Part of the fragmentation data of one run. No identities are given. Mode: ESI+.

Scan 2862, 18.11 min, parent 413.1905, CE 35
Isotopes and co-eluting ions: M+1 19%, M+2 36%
TALL [>33%]: m/z 145.1725,165.1697,376.9458,394.9617
MEDIUM [8-33%]: m/z 147.0769,162.9958,251.2052,333.0813,351.0865,368.1895,392.8821,395.9983,403.9452
SHORT [<8%]: m/z 125.1631,315.2509,349.6645,354.3116,375.1140

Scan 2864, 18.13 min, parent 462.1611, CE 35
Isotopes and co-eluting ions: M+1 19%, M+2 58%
TALL [>33%]: m/z 147.0328,282.8123
MEDIUM [8-33%]: m/z 282.1281,443.0937,444.2704
SHORT [<8%]: m/z 148.1043,281.1928,284.0069,415.3535,416.2531,417.2584,442.2153,445.1168,452.9315

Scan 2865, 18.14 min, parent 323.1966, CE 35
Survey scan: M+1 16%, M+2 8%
TALL [>33%]: m/z 114.1043

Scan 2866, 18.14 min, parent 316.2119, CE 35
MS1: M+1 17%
TALL [>33%]: m/z 216.1550
MEDIUM [8-33%]: m/z 176.1866
SHORT [<8%]: m/z 159.1382,184.1934,260.1190,298.1490

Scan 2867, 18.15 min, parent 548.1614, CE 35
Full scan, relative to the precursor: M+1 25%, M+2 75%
TALL [>33%]: m/z 377.1335,395.0673,513.0508
MEDIUM [8-33%]: m/z 458.9101,495.0239,512.3955,530.5823
SHORT [<8%]: m/z 265.1917,476.8819,494.3054,529.5320

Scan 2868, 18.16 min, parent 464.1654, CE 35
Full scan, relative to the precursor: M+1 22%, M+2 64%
TALL [>33%]: m/z 147.0721,284.8087,446.1367
MEDIUM [8-33%]: m/z 149.0404
SHORT [<8%]: m/z 171.1516,283.8808,400.4570,419.2417,444.1649,446.8910,455.1275

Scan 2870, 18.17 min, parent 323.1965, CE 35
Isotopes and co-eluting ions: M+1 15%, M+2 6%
TALL [>33%]: m/z 114.1174
SHORT [<8%]: m/z 280.9890,283.0167,304.3430,305.2477

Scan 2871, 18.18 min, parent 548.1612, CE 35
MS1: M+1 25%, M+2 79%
TALL [>33%]: m/z 395.1188,513.1219
MEDIUM [8-33%]: m/z 377.1884,458.9623,494.9251,512.3831,530.6281
SHORT [<8%]: m/z 265.0977,282.8543,476.7927

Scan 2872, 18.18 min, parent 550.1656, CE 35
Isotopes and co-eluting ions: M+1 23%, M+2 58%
TALL [>33%]: m/z 395.0553,397.0441,515.0122
MEDIUM [8-33%]: m/z 377.1497,379.1618,460.9471,494.8735,496.9758,512.5915,514.2768,532.2280,532.9119
SHORT [<8%]: m/z 230.9772,266.9861,284.8672,458.8020,478.9353,496.1490

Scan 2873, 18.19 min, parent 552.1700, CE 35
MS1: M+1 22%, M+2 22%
TALL [>33%]: m/z 379.2131,397.0917,517.1943
MEDIUM [8-33%]: m/z 399.1445,496.8525,498.8203,514.3876,515.8262,534.0784,534.8815
SHORT [<8%]: m/z 266.8428,395.0573,398.4790,461.0096,462.8734,481.0852,515.0011,516.5779

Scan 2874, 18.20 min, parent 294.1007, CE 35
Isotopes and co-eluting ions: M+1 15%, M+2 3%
TALL [>33%]: m/z 205.0492,277.1880
MEDIUM [8-33%]: m/z 190.0511,208.1158,248.1005,249.0531
SHORT [<8%]: m/z 119.0429,231.0338,253.0305,258.1107,259.0077

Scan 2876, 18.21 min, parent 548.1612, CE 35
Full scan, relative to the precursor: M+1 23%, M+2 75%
TALL [>33%]: m/z 395.0624,513.0643
MEDIUM [8-33%]: m/z 282.7780,377.0454,396.1366,494.9976,512.3871,514.1470,530.7816
SHORT [<8%]: m/z 265.1124,378.2324,458.8734,476.8862,494.3772,496.0428,529.2221,530.1713,531.8748

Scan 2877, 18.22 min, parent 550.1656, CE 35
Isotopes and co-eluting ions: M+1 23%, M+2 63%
TALL [>33%]: m/z 395.1559,397.0521,514.9510
MEDIUM [8-33%]: m/z 377.1581,379.1709,494.7188,497.0092,513.0063,532.6079
SHORT [<8%]: m/z 265.2293,267.1191,284.9125,394.4536,461.1488,479.1035,496.3752,512.1735,531.7147

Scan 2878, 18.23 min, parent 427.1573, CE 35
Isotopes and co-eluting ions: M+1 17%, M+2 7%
TALL [>33%]: m/z 295.1564
SHORT [<8%]: m/z 150.1418,282.1951

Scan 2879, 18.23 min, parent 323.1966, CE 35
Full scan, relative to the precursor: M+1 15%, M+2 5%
TALL [>33%]: m/z 114.1198
SHORT [<8%]: m/z 256.9739,277.0699,281.8008,305.1299

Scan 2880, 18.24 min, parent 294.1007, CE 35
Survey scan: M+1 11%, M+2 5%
TALL [>33%]: m/z 205.0093,277.0518
MEDIUM [8-33%]: m/z 190.1130,248.1671,249.1106,276.3318
SHORT [<8%]: m/z 161.8068,173.1411,208.0161,221.1687,231.1596,252.9879,258.9464

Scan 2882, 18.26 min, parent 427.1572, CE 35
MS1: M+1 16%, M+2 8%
TALL [>33%]: m/z 295.1929
MEDIUM [8-33%]: m/z 296.1758
SHORT [<8%]: m/z 150.1601,282.1675,369.2852,408.1505,409.1049

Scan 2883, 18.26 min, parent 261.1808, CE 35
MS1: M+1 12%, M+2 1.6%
TALL [>33%]: m/z 102.0883,243.2099
SHORT [<8%]: m/z 217.2404,219.9554,246.0604

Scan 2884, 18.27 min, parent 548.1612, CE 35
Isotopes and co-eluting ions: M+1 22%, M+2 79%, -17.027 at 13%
TALL [>33%]: m/z 395.1501,513.1461
MEDIUM [8-33%]: m/z 377.1650,495.1589,512.5420,530.3220,531.0621
SHORT [<8%]: m/z 231.0322,265.1970,283.2845,459.2136,477.1453,494.5214

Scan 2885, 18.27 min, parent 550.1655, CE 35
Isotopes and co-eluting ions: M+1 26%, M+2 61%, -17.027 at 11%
TALL [>33%]: m/z 395.0798,397.0908,515.1172
MEDIUM [8-33%]: m/z 284.9438,377.1382,379.2727,497.2520,512.9453,514.3353,532.2497,532.9922
SHORT [<8%]: m/z 231.1920,265.1270,267.1753,479.0791,494.9785,512.0355,531.2318

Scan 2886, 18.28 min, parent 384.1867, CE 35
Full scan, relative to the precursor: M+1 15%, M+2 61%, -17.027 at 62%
TALL [>33%]: m/z 349.0330,366.9532
MEDIUM [8-33%]: m/z 231.1007,331.1093,348.3965,366.1732,375.4558
SHORT [<8%]: m/z 187.0586,249.0253,311.3196,314.8428,337.9774,339.3843,342.8525,351.1239,368.0686

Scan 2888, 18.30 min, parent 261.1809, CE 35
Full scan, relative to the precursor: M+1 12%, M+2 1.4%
TALL [>33%]: m/z 102.0990,243.1816
MEDIUM [8-33%]: m/z 244.2308,245.9913
SHORT [<8%]: m/z 215.2095,216.1634,217.0473,219.0780,219.9628,221.1433,241.9274,245.2760,246.9623

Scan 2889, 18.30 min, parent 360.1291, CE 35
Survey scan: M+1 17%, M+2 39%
TALL [>33%]: m/z 163.1592,181.0666
MEDIUM [8-33%]: m/z 198.0258,325.0074

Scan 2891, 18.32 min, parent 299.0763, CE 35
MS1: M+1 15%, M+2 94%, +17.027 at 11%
TALL [>33%]: m/z 163.0495
MEDIUM [8-33%]: m/z 281.0638
SHORT [<8%]: m/z 257.9113,283.0229

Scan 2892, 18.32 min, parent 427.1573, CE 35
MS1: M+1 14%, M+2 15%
TALL [>33%]: m/z 295.2827
MEDIUM [8-33%]: m/z 409.0417
SHORT [<8%]: m/z 150.0885,269.2932,282.1467,287.1367,315.0069,381.1529,383.0519,385.9650,390.8536,411.1953,417.9809

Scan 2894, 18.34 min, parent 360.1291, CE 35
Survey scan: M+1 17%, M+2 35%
TALL [>33%]: m/z 163.0918,181.0009
MEDIUM [8-33%]: m/z 324.9203
SHORT [<8%]: m/z 164.0361,182.0949,197.9759,300.2003,341.0223,342.1302,343.0744

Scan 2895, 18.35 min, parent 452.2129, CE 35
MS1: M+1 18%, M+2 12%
TALL [>33%]: m/z 290.2006
MEDIUM [8-33%]: m/z 434.2353
SHORT [<8%]: m/z 371.0000,416.3136,443.4776

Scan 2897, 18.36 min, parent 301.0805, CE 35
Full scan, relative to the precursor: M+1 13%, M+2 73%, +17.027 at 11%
TALL [>33%]: m/z 163.0395,165.1517
MEDIUM [8-33%]: m/z 255.1612,259.7790,283.1149
SHORT [<8%]: m/z 180.8635,182.9566,216.0441,227.2024,265.0379,273.0383,281.1012,284.1200

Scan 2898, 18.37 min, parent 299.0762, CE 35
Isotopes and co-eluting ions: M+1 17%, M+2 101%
TALL [>33%]: m/z 163.0894
MEDIUM [8-33%]: m/z 257.9160,281.1133
SHORT [<8%]: m/z 253.2089,256.9738,275.9579,283.1064

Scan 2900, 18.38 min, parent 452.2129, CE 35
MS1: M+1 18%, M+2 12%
TALL [>33%]: m/z 290.1149
SHORT [<8%]: m/z 407.1206,433.0398,434.2119

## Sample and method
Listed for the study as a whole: Physcomitrium patens, blank sample
Instrument: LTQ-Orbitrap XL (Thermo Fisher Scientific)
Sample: organism: Physcomitrium patens; treatment: 18O treatment; strain: Gransden; tissue: gametophore
Project: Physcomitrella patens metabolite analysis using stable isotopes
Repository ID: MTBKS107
